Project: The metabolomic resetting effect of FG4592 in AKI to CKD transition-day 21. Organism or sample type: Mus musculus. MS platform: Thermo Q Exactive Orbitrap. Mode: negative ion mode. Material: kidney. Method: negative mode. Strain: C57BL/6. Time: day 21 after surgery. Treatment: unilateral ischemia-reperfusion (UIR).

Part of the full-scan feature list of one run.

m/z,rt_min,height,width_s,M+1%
135.044,0.56,2.8e5,14,11
144.065,0.56,2.4e5,5,9
117.018,0.56,1.5e5,6,-
197.066,0.56,7.5e4,47,-
161.035,0.56,5.1e4,20,-
96.958,0.56,3.2e4,10,-
125.034,0.59,4.3e5,11,-
117.927,0.59,2.8e5,15,-
126.029,0.59,2.7e5,12,-
174.955,0.59,2.5e5,39,-
158.977,0.59,2.1e5,39,-
144.044,0.59,1.9e5,55,-
136.039,0.59,1.4e5,39,-
102.026,0.59,1.4e5,15,-
125.023,0.59,1.3e5,26,-
151.039,0.59,1.2e5,46,-
172.097,0.59,1.1e5,42,-
132.899,0.59,1.1e5,32,-
110.023,0.59,1.0e5,43,-
151.050,0.59,9.1e4,45,-
114.018,0.59,8.7e4,24,-
155.045,0.59,7.9e4,24,-
193.050,0.59,7.9e4,42,-
112.014,0.59,7.8e4,43,-
146.081,0.59,6.9e4,12,-
160.039,0.59,6.8e4,49,-
147.019,0.59,5.8e4,13,-
165.066,0.59,5.0e4,9,-
167.034,0.59,4.8e4,22,-
118.040,0.59,4.5e4,21,-
123.018,0.59,4.5e4,19,-
119.024,0.59,4.5e4,9,-
130.982,0.59,4.3e4,36,-
167.045,0.59,3.9e4,39,-
187.050,0.59,3.6e4,17,-
134.035,0.59,3.5e4,18,-
168.835,0.59,3.2e4,7,-
178.086,0.59,2.8e4,10,-
172.039,0.59,2.8e4,21,-
208.082,0.59,2.7e4,8,-
176.045,0.59,2.7e4,12,-
142.050,0.62,3.6e5,12,-
171.019,0.62,2.3e5,18,-
151.060,0.62,2.1e5,15,-
127.013,0.62,2.0e5,8,-
162.018,0.62,1.5e5,42,-
196.909,0.62,1.1e5,33,-
192.066,0.62,6.8e4,45,-
163.039,0.62,5.9e4,43,-
194.895,0.62,5.0e4,8,-
163.003,0.62,4.5e4,33,-
181.061,0.62,4.0e4,11,-
138.026,0.64,3.4e4,39,-
212.999,0.64,3.1e4,17,-
197.902,0.66,5.2e4,32,-
201.124,0.66,3.8e4,15,-
152.045,0.66,3.6e4,7,-
121.028,0.67,4.3e5,4,-
158.081,0.67,3.9e5,11,-
350.861,0.67,2.7e5,32,-
165.054,0.67,6.7e4,52,-
129.018,0.67,2.2e5,14,9
100.002,0.67,4.2e4,16,-
132.065,0.67,3.3e4,17,-
130.049,0.68,2.4e5,11,-
119.033,0.68,8.8e4,11,-
194.914,0.68,5.7e4,26,-
192.911,0.69,4.4e5,33,-
124.039,0.69,3.2e5,13,-
118.925,0.69,8.3e4,34,-
351.860,0.69,8.0e4,31,-
112.002,0.69,5.0e4,34,-
132.922,0.69,3.9e4,32,-
193.910,0.69,3.3e4,14,-
168.066,0.69,3.1e4,15,-
134.046,0.70,5.6e5,7,-
136.890,0.70,5.0e5,2,-
215.009,0.70,4.9e5,43,12
116.070,0.70,4.0e5,7,-
123.007,0.70,1.2e5,21,-
141.029,0.70,1.1e5,39,-
428.838,0.70,5.1e4,30,37
138.029,0.70,4.2e4,42,-
157.049,0.70,3.9e4,25,-
171.076,0.70,6.6e4,42,-
154.946,0.70,4.7e4,31,-
172.022,0.70,3.1e4,12,-
144.065,0.71,2.7e5,11,-
130.049,0.71,2.4e5,2,-
232.924,0.71,6.0e4,26,-
287.166,0.71,4.6e4,32,-
122.023,0.71,4.0e5,12,-
142.050,0.71,3.2e5,2,10
137.023,0.72,3.4e5,14,-
125.034,0.72,2.9e5,2,-
270.889,0.72,9.1e4,33,-
286.912,0.72,8.6e4,26,-
164.057,0.72,8.4e4,43,-
152.045,0.72,3.6e4,4,-
161.023,0.72,3.0e4,37,-
118.931,0.72,2.8e4,16,-
112.984,0.72,4.5e5,4,-
158.081,0.72,3.7e5,3,-
117.018,0.72,2.9e5,8,-
127.013,0.72,2.8e5,38,-
210.931,0.72,1.4e5,30,-
119.033,0.72,9.7e4,3,-
194.896,0.72,5.7e4,11,-
275.880,0.72,2.8e4,32,-
121.028,0.73,4.5e5,3,-
209.934,0.73,4.4e4,30,-
368.871,0.73,3.1e4,17,-
164.034,0.74,6.6e4,39,-
208.934,0.75,3.2e5,30,-
126.029,0.75,2.3e5,30,-
140.985,0.75,1.4e5,42,-
166.050,0.75,6.4e4,46,-
194.897,0.75,6.3e4,5,-
147.065,0.75,5.7e4,44,-
286.080,0.75,3.1e4,8,-
125.034,0.76,2.5e5,3,-
215.032,0.76,5.8e4,30,-
288.909,0.76,4.2e4,26,-
171.946,0.76,3.9e4,28,-
186.076,0.76,3.1e4,37,-
130.050,0.77,2.6e5,4,7
139.002,0.77,5.3e4,40,-
137.023,0.78,3.7e5,95,-
119.033,0.78,9.4e4,4,-
227.960,0.78,2.6e4,15,-
116.070,0.78,3.4e5,18,-
112.984,0.79,4.7e5,4,-
117.018,0.79,2.8e5,5,-
116.034,0.79,2.6e5,17,-
303.084,0.79,5.2e4,40,-
253.093,0.79,4.9e4,36,-
125.034,0.80,2.3e5,2,-
134.046,0.81,5.2e5,2,-
200.092,0.81,3.2e4,25,-
176.894,0.81,3.1e4,18,-
121.028,0.81,4.1e5,6,-
117.927,0.81,2.9e5,19,-
114.933,0.81,1.3e5,33,-
235.953,0.81,7.3e4,30,-
190.014,0.81,6.0e4,45,-
313.931,0.81,5.2e4,25,-
152.045,0.81,3.6e4,18,-
194.898,0.82,5.0e4,6,-
144.065,0.83,2.4e5,6,-
234.872,0.83,2.7e4,20,-
134.046,0.83,4.9e5,1,-
186.113,0.83,5.3e4,53,-
173.117,0.84,4.1e4,45,-
112.984,0.84,4.3e5,2,3
154.050,0.84,7.4e4,46,-
130.086,0.85,6.3e5,2,-
134.046,0.85,5.1e5,3,-
87.007,0.85,4.6e5,36,4
130.050,0.85,2.4e5,4,-
172.957,0.85,2.1e5,33,-
102.018,0.85,1.1e5,45,-
152.070,0.85,2.7e4,4,-
197.909,0.85,2.6e4,25,-
158.081,0.85,3.7e5,3,-
119.033,0.85,9.6e4,3,-
173.956,0.85,2.7e4,24,-
112.984,0.85,4.3e5,4,-
145.049,0.85,1.2e5,25,-
352.858,0.86,3.3e4,30,-
124.039,0.87,3.4e5,10,-
125.034,0.87,2.2e5,4,-
240.870,0.87,4.4e4,32,-
130.086,0.87,6.2e5,1,-
117.018,0.87,3.0e5,4,6
218.963,0.87,4.1e4,31,-
130.050,0.89,2.4e5,12,-
125.034,0.89,2.2e5,5,7
136.890,0.89,4.5e5,3,-
121.028,0.89,3.8e5,2,-
144.065,0.90,2.3e5,3,-
88.002,0.90,4.3e4,37,-
241.119,0.90,2.8e4,5,-
158.081,0.91,3.6e5,4,-
123.007,0.92,1.0e5,25,-
117.054,0.96,6.3e4,54,-
171.065,0.97,4.3e4,43,-
125.034,0.98,2.0e5,27,7
274.881,0.98,1.4e5,33,-
134.046,0.99,4.2e5,8,-
194.896,0.99,5.9e4,19,-
129.054,1.01,1.8e5,31,-
130.086,1.02,6.3e5,5,-
122.023,1.03,4.9e5,56,-
112.984,1.03,4.7e5,12,-
136.890,1.03,4.4e5,14,-
117.018,1.03,3.0e5,8,-
159.084,1.04,3.6e4,37,-
274.094,1.06,3.3e4,33,-
112.984,1.06,4.0e5,4,3
117.018,1.06,2.4e5,2,-
